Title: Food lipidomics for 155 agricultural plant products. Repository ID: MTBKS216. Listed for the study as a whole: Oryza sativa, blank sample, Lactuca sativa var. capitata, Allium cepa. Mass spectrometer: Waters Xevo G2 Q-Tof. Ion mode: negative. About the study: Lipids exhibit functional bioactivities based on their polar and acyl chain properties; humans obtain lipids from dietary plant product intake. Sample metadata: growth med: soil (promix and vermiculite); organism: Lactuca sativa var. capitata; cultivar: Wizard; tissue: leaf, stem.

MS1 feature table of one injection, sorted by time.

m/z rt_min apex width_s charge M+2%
139.005 10.28 2.5e2 1 - -
197.812 10.28 2.3e2 2 - -
698.479 10.28 2.5e2 3 - -
937.530 10.29 4.2e2 1 - -
138.025 10.29 2.3e2 2 - -
226.899 10.29 1.6e2 3 - -
697.490 10.30 3.6e2 2 - -
125.036 10.30 2.8e2 2 - -
938.519 10.30 2.0e2 3 - -
322.719 10.30 4.7e2 2 - -
146.965 10.30 3.5e2 1 - -
670.451 10.31 2.9e2 2 - -
937.516 10.31 2.1e2 2 - -
692.440 10.31 1.6e2 1 - -
729.419 10.31 1.6e2 2 - -
142.879 10.32 3.7e2 1 - -
320.720 10.32 3.1e2 2 - -
691.443 10.32 2.9e2 1 - -
187.942 10.33 2.4e2 1 - -
216.906 10.33 2.0e2 2 - -
144.883 10.34 2.9e2 2 - -
226.897 10.34 1.8e2 1 - -
485.286 10.35 3.6e2 1 - -
124.053 10.35 2.5e2 1 - -
197.807 10.35 2.4e2 1 - -
937.538 10.35 6.6e2 1 - -
322.713 10.35 2.2e2 4 - -
144.880 10.36 3.8e2 2 - -
199.806 10.36 2.0e2 1 - -
951.518 10.37 6.5e2 4 - -
940.543 10.37 2.3e2 3 - -
781.437 10.37 2.0e2 2 - -
669.451 10.38 5.1e2 2 - -
952.507 10.38 3.9e2 2 - -
672.470 10.38 6.8e2 9 - -
148.055 10.38 2.7e2 1 - -
106.041 10.39 2.6e2 4 - -
142.883 10.40 3.1e2 3 - -
137.021 10.40 1.8e2 1 - -
734.475 10.41 4.3e2 1 - -
729.425 10.41 2.1e2 2 - -
320.719 10.41 3.6e2 3 - -
670.456 10.41 1.8e2 1 - -
791.416 10.42 4.1e2 2 - -
953.504 10.42 2.0e2 2 - -
187.943 10.42 1.6e2 3 - -
952.513 10.42 3.1e2 2 - -
136.052 10.42 2.4e2 3 - -
697.488 10.42 1.6e2 2 - -
691.441 10.43 4.0e2 2 - -
815.423 10.43 2.3e2 3 - -
144.881 10.43 3.4e2 9 - -
169.881 10.43 1.7e2 1 - -
197.807 10.44 1.7e2 2 - -
110.039 10.44 1.6e2 2 - -
793.425 10.45 1.9e2 2 - -
691.429 10.45 3.3e2 3 - -
112.999 10.45 3.0e2 2 - -
757.449 10.45 1.8e2 2 - -
320.712 10.46 3.2e2 1 - -
670.445 10.46 2.5e2 2 - -
182.840 10.47 1.5e2 3 - -
951.516 10.47 2.1e2 4 - -
123.057 10.47 2.0e2 2 - -
692.427 10.47 1.7e2 2 - -
696.465 10.48 5.8e2 3 - -
134.036 10.48 2.8e2 2 - -
160.843 10.48 2.3e2 2 - -
121.947 10.48 1.7e2 2 - -
753.419 10.48 1.6e2 2 - -
322.720 10.48 2.7e2 2 - -
142.880 10.48 2.0e2 2 - -
146.965 10.48 2.0e2 3 - -
697.475 10.49 5.3e2 1 - -
672.464 10.49 5.2e2 5 - -
756.454 10.49 2.8e2 3 - -
106.041 10.50 3.0e2 1 - -
324.719 10.50 1.7e2 2 - -
791.417 10.50 2.3e2 1 - -
150.067 10.51 2.3e2 4 - -
137.009 10.51 1.9e2 1 - -
937.532 10.51 3.5e2 6 1 -
123.055 10.51 2.3e2 2 - -
142.882 10.52 2.6e2 2 - -
430.638 10.52 1.6e2 2 - -
691.450 10.53 2.5e2 3 - -
146.969 10.53 2.5e2 2 - -
120.058 10.53 1.8e2 1 - -
322.714 10.53 2.8e2 2 - -
793.426 10.53 1.7e2 2 - -
121.030 10.53 1.7e2 2 - -
320.719 10.53 4.1e2 2 - -
670.456 10.53 2.4e2 2 - -
197.812 10.54 2.9e2 3 - -
696.462 10.54 2.2e2 3 - -
778.439 10.54 1.9e2 3 - -
195.810 10.55 2.0e2 3 - -
142.885 10.55 1.9e2 2 - -
756.447 10.56 2.6e2 2 - -
691.435 10.56 3.0e2 2 - -
